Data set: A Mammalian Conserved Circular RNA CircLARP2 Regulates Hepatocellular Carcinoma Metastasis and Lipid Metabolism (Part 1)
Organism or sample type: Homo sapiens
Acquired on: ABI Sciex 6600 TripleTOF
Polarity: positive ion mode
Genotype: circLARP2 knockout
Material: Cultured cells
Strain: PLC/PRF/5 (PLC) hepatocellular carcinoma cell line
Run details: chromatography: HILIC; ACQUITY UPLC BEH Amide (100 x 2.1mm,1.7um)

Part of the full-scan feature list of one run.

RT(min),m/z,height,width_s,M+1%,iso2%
12.12,1333.8310,4.4e6,6,77,32
12.13,958.7170,6.5e6,6,58,22
12.13,808.6644,4.6e6,6,57,-
12.13,616.6011,3.5e6,7,50,-
12.13,980.6990,2.6e6,6,50,-
12.13,647.4994,1.8e6,7,-,-
12.13,641.5102,1.5e6,6,-,-
12.14,769.5904,3.8e6,16,-,-
12.14,837.6188,3.8e6,8,-,-
12.14,870.6334,3.5e6,7,69,-
12.14,940.7062,3.3e6,6,64,-
12.14,666.6381,2.5e6,6,59,-
12.14,628.6015,2.4e6,8,-,-
12.14,1587.2476,1.9e6,10,-,-
12.14,888.6444,1.6e6,5,65,-
12.15,790.6552,5.2e6,7,64,-
12.15,990.7429,3.3e6,7,72,-
12.16,1265.8441,7.6e6,7,68,36
12.16,385.2729,6.8e6,10,31,-
12.16,818.6415,4.4e6,9,52,-
12.16,642.5439,3.3e6,7,-,-
12.16,632.6325,3.1e6,11,61,-
12.16,625.5179,3.0e6,6,43,-
12.16,643.5455,2.2e6,5,-,-
12.16,629.6045,1.6e6,7,-,-
12.16,781.6562,1.6e6,8,-,-
12.16,639.5697,1.5e6,20,-,-
12.18,821.6510,2.4e7,7,-,-
12.18,831.6932,1.8e7,11,49,16
12.18,768.5870,7.5e6,17,-,-
12.18,794.6854,2.7e6,6,43,-
12.18,1560.2269,2.0e6,8,94,-
12.18,274.2735,1.5e6,31,-,-
12.18,1247.8325,1.5e6,9,81,-
12.19,1571.2734,5.3e6,7,95,46
12.19,825.6159,3.9e6,12,-,-
12.19,1518.2142,3.0e6,7,129,-
12.19,1620.2625,1.5e6,6,92,89
12.21,852.6740,4.5e6,9,51,-
12.21,734.5669,4.3e6,47,47,-
12.21,1570.2501,3.8e6,6,-,-
12.21,1601.2677,2.9e6,8,66,53
12.21,783.6506,1.8e6,5,-,-
12.21,811.5754,1.6e6,6,-,-
12.21,1287.8228,1.6e6,9,74,-
12.22,764.6380,3.2e6,7,70,-
12.22,805.6779,2.5e6,8,53,-
12.22,297.2418,1.5e6,35,-,-
12.23,742.5731,1.8e7,8,41,-
12.23,798.5999,7.6e6,7,-,-
12.25,1544.2354,1.0e7,7,105,80
12.25,824.6109,8.2e6,13,-,-
12.25,831.6532,4.5e6,12,-,-
12.25,1574.2431,4.1e6,7,106,65
12.25,810.5757,3.8e6,7,-,-
12.25,850.6281,3.6e6,6,56,27
12.25,657.5803,3.4e6,9,37,-
12.25,1600.2600,2.9e6,7,-,-
12.25,1213.7667,2.1e6,8,-,-
12.25,1548.2394,1.9e6,8,-,-
12.25,663.5708,1.6e6,6,48,-
12.25,808.5795,1.5e6,18,-,-
12.25,601.5529,1.5e6,16,-,-
12.25,830.6060,1.5e6,12,57,-
12.25,735.5292,1.5e6,10,-,-
12.26,1192.8383,3.0e6,8,66,-
12.27,1157.8018,7.5e6,6,81,35
12.27,1520.2352,5.9e6,8,108,-
12.29,804.5884,2.0e7,8,51,-
12.29,1220.8700,2.5e6,7,85,-
12.29,1577.2529,1.7e6,12,-,-
12.29,826.5713,1.5e6,9,74,-
12.32,780.5886,1.6e7,17,49,-
12.32,813.6848,1.6e7,16,47,14
12.32,825.6863,1.2e7,8,65,14
12.32,310.3098,3.2e6,8,-,-
12.32,609.5229,2.2e6,9,28,-
12.33,282.2787,3.9e6,12,28,-
12.33,626.5862,3.9e6,6,43,-
12.33,613.5547,3.7e6,7,44,-
12.33,666.6863,2.6e6,5,32,-
12.33,1194.8492,1.7e6,8,65,-
12.33,550.5547,1.5e6,5,-,-
12.34,1171.7791,1.7e7,6,65,28
12.34,1149.7969,9.9e6,6,71,41
12.34,568.5652,6.5e6,6,34,-
12.34,1522.2486,6.0e6,10,82,39
12.34,1496.2343,4.5e6,5,73,49
12.34,1547.2545,4.2e6,13,-,-
12.34,610.6237,4.2e6,5,36,-
12.34,776.5592,3.7e6,6,48,-
12.34,1132.7903,3.6e6,4,-,-
12.34,1131.7876,3.0e6,6,-,-
12.34,629.5111,1.6e6,9,-,-
12.34,711.5285,1.5e6,7,49,-
12.35,854.6617,1.4e7,12,55,16
12.35,788.6716,2.1e6,13,44,-
12.37,627.5337,1.1e7,10,51,14
12.37,820.6172,8.6e6,23,24,-
12.37,954.7229,4.3e6,10,67,33
12.37,972.7330,3.5e6,13,57,-
12.37,612.6067,3.2e6,5,41,-
12.37,587.5470,3.0e6,6,56,-
12.37,1179.8423,2.1e6,7,80,-
12.37,792.6704,2.0e6,6,64,-
12.37,620.5688,1.6e6,9,-,-
12.38,1116.7753,2.3e7,5,62,24
12.38,649.5148,8.8e6,8,48,-
12.38,264.2682,5.3e6,12,27,-
12.38,646.6115,3.4e6,7,48,-
12.38,648.6268,2.8e6,6,39,-
12.38,311.2364,2.5e6,10,-,-
12.38,672.5908,2.2e6,7,49,-
12.38,653.5490,1.8e6,13,-,-
12.38,518.5290,1.8e6,6,46,-
12.38,675.5306,1.5e6,9,-,-
12.39,806.6044,2.5e7,9,53,13
12.39,644.5604,6.7e6,9,40,-
12.39,665.5860,2.0e6,9,-,-
12.42,1548.2680,7.0e6,10,85,50
12.43,631.5651,2.1e7,8,45,10
12.43,686.5711,2.1e6,8,66,-
12.43,1574.2806,2.0e6,15,99,-
12.43,341.3047,1.9e6,10,-,-
12.43,933.6094,1.5e6,10,-,-
12.44,1108.7703,2.0e7,7,65,26
12.44,604.6017,8.4e6,7,42,13
12.44,1090.7598,6.3e6,7,64,29
12.44,1470.9395,1.6e6,7,59,-
12.46,860.6513,5.0e6,7,73,-
12.46,876.6838,3.8e6,13,60,-
12.46,794.5650,3.8e6,9,55,-
12.46,1361.8608,1.6e6,7,88,-
12.46,1571.2436,1.5e6,8,-,-
12.48,916.6774,1.7e7,8,63,-
12.48,1130.7523,1.3e7,7,63,27
12.48,812.5884,5.8e6,9,42,-
12.48,761.6239,4.2e6,11,-,-
12.48,810.5964,2.8e6,12,-,-
12.48,649.5395,2.3e6,5,57,-
12.48,737.5451,1.8e6,11,60,-
12.48,872.6488,7.4e6,7,51,-
12.48,846.6335,5.5e6,8,59,-
12.48,782.5650,3.1e6,19,54,-
12.48,620.5966,2.7e6,8,51,-
12.48,588.5706,2.4e6,6,-,-
12.48,938.6591,1.6e6,7,59,-
12.50,562.5549,8.0e6,6,31,8
12.50,602.5469,2.4e6,6,-,-
12.50,580.5652,2.0e6,6,43,-
12.51,890.6615,5.5e6,7,51,-
12.51,787.6382,5.2e6,13,-,-
12.51,726.5395,2.6e6,6,52,-
12.51,1505.2062,2.1e6,8,57,-
12.51,942.6928,2.1e6,7,57,-
12.51,868.6709,1.8e6,8,-,-
12.53,794.6411,4.4e6,9,53,-
12.53,563.5372,2.4e6,7,59,-
12.54,704.5571,2.5e7,6,48,-
12.54,667.5266,1.9e6,8,-,-
12.54,838.6089,1.8e6,6,41,-
12.56,822.6328,1.9e7,10,49,-
12.56,778.6533,1.0e7,7,45,10
12.56,622.6122,8.3e6,9,40,12
12.56,796.6640,6.2e6,6,63,-
12.56,666.6382,5.8e6,8,58,18
12.56,619.5650,4.7e6,10,-,-
12.56,798.5986,4.6e6,9,-,-
12.56,616.6012,4.1e6,7,38,-
12.56,367.3200,3.9e6,9,29,-
12.56,364.2603,2.6e6,7,-,-
12.56,568.5655,2.5e6,8,54,-
12.56,829.6902,2.4e6,7,40,-
12.56,778.5708,2.3e6,8,57,-
12.56,675.6311,2.0e6,6,44,-
12.56,1434.1243,1.7e6,6,98,48
12.56,616.5728,1.6e6,6,-,-
12.57,1504.2039,2.2e6,8,-,-
12.57,1600.2973,1.6e6,6,88,43
12.58,1460.1399,1.2e7,6,91,41
12.58,1530.2209,3.7e6,6,97,64
12.58,1486.1543,2.7e6,5,85,40
12.58,1482.9392,1.5e6,5,72,-
12.58,1490.1512,1.5e6,6,99,49
12.60,752.5552,1.7e7,9,47,-
12.60,651.5524,1.3e7,7,40,-
12.60,611.5601,6.0e6,7,35,11
12.60,674.6279,4.9e6,6,-,-
12.60,1482.1213,1.7e6,6,87,67
12.60,768.5215,1.5e6,8,-,-
12.60,770.6485,1.5e6,6,69,-
12.61,648.5187,1.5e7,4,45,12
12.61,625.4426,1.2e7,4,46,10
12.61,828.6860,5.3e6,7,-,-
12.61,614.5863,4.7e6,5,-,-
12.61,944.7090,2.8e6,6,79,-
12.61,641.4162,2.7e6,5,-,-
12.61,799.6018,2.2e6,7,-,-
12.61,1347.8467,2.1e6,5,59,-
12.61,1227.8965,2.0e6,4,84,50
